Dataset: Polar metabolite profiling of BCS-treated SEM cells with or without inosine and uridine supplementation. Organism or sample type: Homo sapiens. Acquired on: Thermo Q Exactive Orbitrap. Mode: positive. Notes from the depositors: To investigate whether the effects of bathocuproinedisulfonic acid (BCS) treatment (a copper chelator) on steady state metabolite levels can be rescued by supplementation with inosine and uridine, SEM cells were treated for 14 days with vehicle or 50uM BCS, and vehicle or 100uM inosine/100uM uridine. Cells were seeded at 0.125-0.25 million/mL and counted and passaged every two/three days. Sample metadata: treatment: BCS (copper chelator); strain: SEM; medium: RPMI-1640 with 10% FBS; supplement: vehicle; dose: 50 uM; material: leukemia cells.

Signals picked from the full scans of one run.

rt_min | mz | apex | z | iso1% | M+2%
8.15 | 126.029 | 1.7e5 | - | - | -
8.15 | 345.056 | 1.6e5 | - | - | -
8.15 | 377.165 | 1.6e5 | - | - | -
8.15 | 167.045 | 1.6e5 | - | - | -
8.15 | 159.040 | 1.5e5 | - | - | -
8.15 | 460.075 | 1.3e5 | - | - | -
8.15 | 90.056 | 8.7e4 | - | - | -
8.17 | 130.088 | 6.1e5 | - | - | -
8.17 | 173.056 | 4.3e5 | - | - | -
8.17 | 248.076 | 3.3e5 | - | - | -
8.17 | 337.073 | 2.2e5 | - | - | -
8.17 | 305.049 | 2.1e5 | - | - | -
8.17 | 411.076 | 1.7e5 | - | - | -
8.17 | 376.067 | 1.6e5 | - | - | -
8.17 | 333.569 | 1.6e5 | - | - | -
8.17 | 213.087 | 1.3e5 | - | - | -
8.17 | 190.107 | 1.2e5 | - | - | -
8.19 | 113.023 | 6.2e5 | - | - | -
8.19 | 247.092 | 3.0e5 | - | - | -
8.19 | 540.044 | 2.6e5 | - | - | -
8.19 | 265.102 | 2.2e5 | - | - | -
8.19 | 508.054 | 1.7e5 | - | - | -
8.19 | 230.066 | 1.4e5 | - | - | -
8.19 | 381.113 | 1.1e5 | - | - | -
8.21 | 446.186 | 5.1e5 | 1 | 18 | -
8.21 | 360.149 | 4.2e5 | - | - | -
8.21 | 399.033 | 3.5e5 | - | - | -
8.21 | 335.091 | 3.1e5 | - | - | -
8.21 | 154.050 | 2.1e5 | - | - | -
8.21 | 144.065 | 1.9e5 | - | - | -
8.21 | 347.096 | 1.6e5 | - | - | -
8.21 | 374.040 | 1.3e5 | - | - | -
8.21 | 218.995 | 1.3e5 | - | - | -
8.22 | 486.071 | 8.0e5 | - | - | -
8.22 | 400.015 | 2.7e5 | - | - | -
8.22 | 217.082 | 2.6e5 | - | - | -
8.22 | 240.048 | 2.0e5 | - | - | -
8.22 | 144.029 | 2.0e5 | - | - | -
8.22 | 507.065 | 2.0e5 | - | - | -
8.22 | 450.104 | 1.9e5 | - | - | -
